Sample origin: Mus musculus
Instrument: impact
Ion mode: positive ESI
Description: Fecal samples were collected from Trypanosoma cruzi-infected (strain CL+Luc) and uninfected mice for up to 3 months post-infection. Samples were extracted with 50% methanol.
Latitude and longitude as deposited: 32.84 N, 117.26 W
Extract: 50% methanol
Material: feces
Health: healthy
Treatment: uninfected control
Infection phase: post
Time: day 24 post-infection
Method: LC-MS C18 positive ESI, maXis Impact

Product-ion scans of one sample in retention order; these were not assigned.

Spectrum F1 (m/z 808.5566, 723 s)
mz = [117.0949,157.1276,446.2873,447.2964,496.3333,504.3295,533.3540,759.5193,759.8555,808.5565];
intensity = [4,4,5,4,5,4,6,4,5,100];

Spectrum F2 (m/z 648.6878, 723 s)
mz = [431.2803,518.3470,554.3717,645.1838,645.4371,645.6841,645.9395,646.4312,646.9343,648.6903];
intensity = [7,6,6,25,29,22,6,9,7,100];

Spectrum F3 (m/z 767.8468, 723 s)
mz = [744.8477,745.1822,745.5180,745.8531,746.1876,764.1946,764.5270,764.8640,765.2009,765.5256];
intensity = [81,100,70,34,14,17,21,9,5,6];

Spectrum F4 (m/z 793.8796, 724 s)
mz = [117.0955,424.2762,438.2939,467.3104,525.3527,540.3579,744.8470,745.1848,745.5198,793.8816];
intensity = [7,5,5,5,5,5,12,16,9,100];

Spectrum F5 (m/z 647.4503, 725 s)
mz = [380.2551,424.2761,438.2846,482.3123,496.3381,505.3346,644.9321,645.1862,645.4344,645.6880];
intensity = [18,20,18,24,20,18,57,100,73,42];

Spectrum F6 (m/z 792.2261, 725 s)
mz = [117.0955,175.1378,395.2545,447.2947,511.3380,651.4310,744.8457,745.1811,745.5154,745.8505];
intensity = [76,47,48,47,48,45,75,100,69,46];

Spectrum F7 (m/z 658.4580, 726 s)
mz = [409.2725,431.2831,447.2955,453.2990,460.3026,496.3297,525.3499,540.3603,554.3829,554.8730];
intensity = [91,95,89,70,72,79,100,72,68,67];

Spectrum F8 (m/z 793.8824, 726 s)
mz = [117.0947,438.2937,453.2967,467.3123,482.3175,540.3604,744.8481,745.1823,745.5181,793.8813];
intensity = [6,6,7,8,6,6,12,15,9,100];

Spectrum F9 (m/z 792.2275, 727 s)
mz = [117.0952,157.1270,424.2765,438.2910,453.2958,467.3111,511.3355,744.8463,745.1856,745.5143];
intensity = [100,56,59,58,66,67,62,62,83,77];

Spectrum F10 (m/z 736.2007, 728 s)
mz = [117.0953,175.1369,380.2499,409.2701,438.2905,447.2928,467.3099,496.3345,505.3358,563.3788];
intensity = [95,80,66,79,81,100,88,80,71,66];

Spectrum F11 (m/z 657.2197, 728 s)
mz = [233.1777,409.2699,431.2811,438.2911,447.2931,460.3034,467.3116,489.3263,496.3329,554.3765];
intensity = [78,87,76,100,94,92,91,71,71,77];

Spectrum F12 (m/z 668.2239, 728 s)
mz = [447.2947,467.3132,496.3338,525.3500,583.3976,648.6927,665.9534,666.2053,666.4590,666.7071];
intensity = [41,49,40,45,40,42,58,100,85,55];

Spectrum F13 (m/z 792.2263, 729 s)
mz = [99.0848,117.0949,175.1357,424.2771,453.2948,467.3101,482.3191,496.3331,511.3372,737.5049];
intensity = [68,100,80,68,73,77,90,75,85,69];

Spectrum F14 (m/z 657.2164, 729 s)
mz = [175.1371,313.2012,409.2741,438.2894,447.2924,460.3040,467.3150,496.3332,525.3544,583.3950];
intensity = [60,60,61,91,59,57,77,100,62,67];

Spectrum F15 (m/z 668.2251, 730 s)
mz = [87.0493,438.2930,467.3113,496.3291,648.4366,648.6915,649.1873,666.2101,666.4587,666.7080];
intensity = [45,69,57,46,53,48,47,88,100,56];

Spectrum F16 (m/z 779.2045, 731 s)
mz = [117.0956,175.1379,438.2929,447.2964,460.3069,467.3158,489.3226,496.3349,759.5214,779.2042];
intensity = [6,6,6,7,5,6,6,6,6,100];

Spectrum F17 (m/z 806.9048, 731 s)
mz = [157.1254,175.1367,438.2891,447.2970,467.3197,475.3080,496.3352,533.3536,562.3708,795.5504];
intensity = [65,100,55,62,64,83,58,61,60,57];

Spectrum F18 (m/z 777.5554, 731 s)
mz = [117.0944,438.2897,460.3109,489.3250,759.8555,760.1965,774.1988,774.5366,774.8727,775.2045];
intensity = [62,44,63,55,64,42,100,84,79,44];

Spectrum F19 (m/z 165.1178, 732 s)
mz = [66.0390,83.0647,106.0687,107.0646,124.0914,148.0906];
intensity = [7,6,6,100,81,21];

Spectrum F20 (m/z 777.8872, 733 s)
mz = [117.0958,175.1355,380.2484,467.8147,518.3424,759.5172,759.8576,774.1978,774.5339,774.8615];
intensity = [56,79,60,54,51,63,76,72,100,95];

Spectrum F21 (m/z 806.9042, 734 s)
mz = [99.0863,117.0952,371.2364,438.2934,475.3109,505.3257,518.3358,563.3723,753.5007,796.5518];
intensity = [71,100,68,86,71,94,83,70,78,66];
